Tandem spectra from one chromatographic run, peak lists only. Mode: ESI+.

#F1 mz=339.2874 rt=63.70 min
strong (>30%): 135.1633 247.2480 265.3000
medium (5-30%): 81.0898 93.0897 109.1395 121.1284 163.2015 167.1379 266.3038 311.0295 321.0398
weak (<5%): 322.1302

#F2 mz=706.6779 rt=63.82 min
strong (>30%): 580.4630 581.4977
medium (5-30%): 333.1537 454.3542 487.5799 579.6465 595.2882 602.7688 609.5053 616.3924 634.6818 647.7291 650.6182 689.6776

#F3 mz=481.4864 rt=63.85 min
strong (>30%): 426.4726 427.4673
medium (5-30%): 406.3991 407.4355 425.5014

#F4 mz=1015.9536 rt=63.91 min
strong (>30%): 629.5264 630.5480 631.5846 708.6370 997.7484
medium (5-30%): 389.2328 428.2564 519.5380 608.6965 628.6134 635.5101 636.7021 733.4824 734.5330

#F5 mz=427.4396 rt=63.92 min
strong (>30%): 230.2737 244.2805 245.2388 272.2844 273.2709 286.1947 287.3239 301.2822 314.3060 315.3903 328.3702 329.2661 343.3439 407.4355

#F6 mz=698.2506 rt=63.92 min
strong (>30%): 149.0444 221.0835 225.0422 239.0940 295.1020 299.0607
medium (5-30%): 167.0549 281.0502 313.1130 355.0689 369.1204
weak (<5%): 207.0310 209.0111 227.0212

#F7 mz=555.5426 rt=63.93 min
strong (>30%): 555.5421
medium (5-30%): 420.9048 459.3282 495.2554 499.1702
weak (<5%): 219.2405 365.0728 374.2569 441.6566 457.3193 492.2620 500.1347 503.9620 537.0992

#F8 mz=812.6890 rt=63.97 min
strong (>30%): 207.9223 605.6210 627.6396 632.7395 650.7413 714.6337 725.6083
medium (5-30%): 531.4034 631.6105 634.6338 729.0587 753.6379 769.6653 794.6946

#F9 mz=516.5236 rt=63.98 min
strong (>30%): 274.0741 360.3222 461.5582
medium (5-30%): 407.2126 480.4485

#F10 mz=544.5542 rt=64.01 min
strong (>30%): 544.5533
medium (5-30%): 278.2903 506.4012 527.3332
weak (<5%): 223.1861 336.1439 388.4785 404.6911 427.3010 434.4068 447.5469 498.3780 521.3101 526.2956

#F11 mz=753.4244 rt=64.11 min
strong (>30%): 327.2643 357.2982 371.4591 392.2445 438.1973 493.7127 598.6083 655.6106 683.8940 694.6309 695.6948 709.7174 735.6649 736.5211

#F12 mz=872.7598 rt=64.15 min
strong (>30%): 598.6332
medium (5-30%): 184.0789 311.1864 452.6863 460.4203 588.8995 597.7971 710.7394 731.7311 754.9634 803.3535 836.8459 854.0471 855.3391

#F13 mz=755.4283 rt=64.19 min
strong (>30%): 379.3337 380.3722 381.4408 738.4066
medium (5-30%): 340.0249 341.0359 342.0205 362.3806 695.5682 736.6033 737.8059
weak (<5%): 277.3131 614.6247

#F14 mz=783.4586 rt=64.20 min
strong (>30%): 184.0650 724.5890 740.5286
medium (5-30%): 265.1967 579.5839 599.7709 600.5786 602.6669 603.7303 621.6135 642.7539 663.7054 723.7258 748.9529

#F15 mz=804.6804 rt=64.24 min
strong (>30%): 183.9892 804.6771
medium (5-30%): 538.3467 651.5958 706.6759 745.6444
weak (<5%): 464.2743

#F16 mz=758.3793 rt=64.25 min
strong (>30%): 184.0727 367.3193 369.3342 758.3795
medium (5-30%): 95.0852 149.0444 294.3142 339.2895 392.2898 395.3458
weak (<5%): 97.1014 146.9800 390.2737

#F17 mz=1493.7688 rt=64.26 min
strong (>30%): 871.4255 897.4667
medium (5-30%): 597.5179 623.4886 853.5089 879.5991

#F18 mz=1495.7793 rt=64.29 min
strong (>30%): 871.4983 872.4897 897.5352 898.4850
medium (5-30%): 597.5215 598.5018 623.5312 624.5231 625.5440 854.4915 873.4921 880.4673 899.4563
weak (<5%): 896.6628

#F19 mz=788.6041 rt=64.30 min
strong (>30%): 183.9928 392.2865 393.2538 394.2637 770.6169
medium (5-30%): 395.4056 396.3925 397.3580 603.7009 647.7188
weak (<5%): 771.6703

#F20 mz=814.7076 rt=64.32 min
strong (>30%): 184.0727 673.5147
medium (5-30%): 120.9657 164.0077 207.9977 634.6475 651.5305
weak (<5%): 185.0762 607.5638

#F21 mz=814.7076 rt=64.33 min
strong (>30%): 771.4738 814.7168
medium (5-30%): 450.2986 509.1473 577.1753 584.3613 634.7920 652.8376 673.4744 752.6094 782.3901 796.5958 797.6538 805.6799

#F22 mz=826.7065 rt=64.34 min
strong (>30%): 621.9508 644.3882 646.8028 648.7952 663.7775 767.6355 773.6842
medium (5-30%): 438.4875 486.3889 619.6387 628.5981 686.4773 724.8931 808.3447

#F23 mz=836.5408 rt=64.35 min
strong (>30%): 836.7148
medium (5-30%): 835.7916

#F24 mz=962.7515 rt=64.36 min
strong (>30%): 504.5127 602.4893
medium (5-30%): 279.2674 282.2785 361.2724
weak (<5%): 584.4800

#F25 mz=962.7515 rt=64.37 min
strong (>30%): 602.6202 944.8414
medium (5-30%): 583.4121 654.5234 656.4694 697.6039 705.6008 722.7310 743.7701 811.2195 821.8447 853.1019 862.4707 945.8376

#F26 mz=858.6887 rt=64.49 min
strong (>30%): 184.0363 673.5007 771.4795 803.2610 840.3075
medium (5-30%): 449.1338 572.6215 606.1194 761.4839 772.4647 799.5012 815.0385 827.4900 841.0155

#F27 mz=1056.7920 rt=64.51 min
strong (>30%): 649.5830 651.5811
medium (5-30%): 747.6816 1038.7932

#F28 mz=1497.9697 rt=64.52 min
strong (>30%): 624.6074 872.6217 873.5891 874.5736 897.5267 898.5029 899.6212 900.5277
medium (5-30%): 599.6382 600.6290 871.5873 875.5984 901.5142 1479.9613

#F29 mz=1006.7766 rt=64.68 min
strong (>30%): 627.5514
medium (5-30%): 341.2965 402.2620 599.6350 823.6074

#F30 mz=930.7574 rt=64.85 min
strong (>30%): 577.7294 788.9053 807.7494 841.7375 912.2833
medium (5-30%): 424.2365 576.4769 589.7343 659.6851 752.4747 769.3241 818.3315 893.8234 896.1263

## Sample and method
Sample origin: Mus musculus
MS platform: LTQ Orbitrap Velos
Study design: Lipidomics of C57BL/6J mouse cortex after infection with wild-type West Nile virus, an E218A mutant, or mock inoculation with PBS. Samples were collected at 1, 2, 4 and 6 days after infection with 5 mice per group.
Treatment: West Nile virus E218A mutant
Material: brain cortex
Extract: MPLEx chloroform/methanol, lipid phase
Method: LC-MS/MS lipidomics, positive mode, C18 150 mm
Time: 1 days
Strain: C57BL/6J
Data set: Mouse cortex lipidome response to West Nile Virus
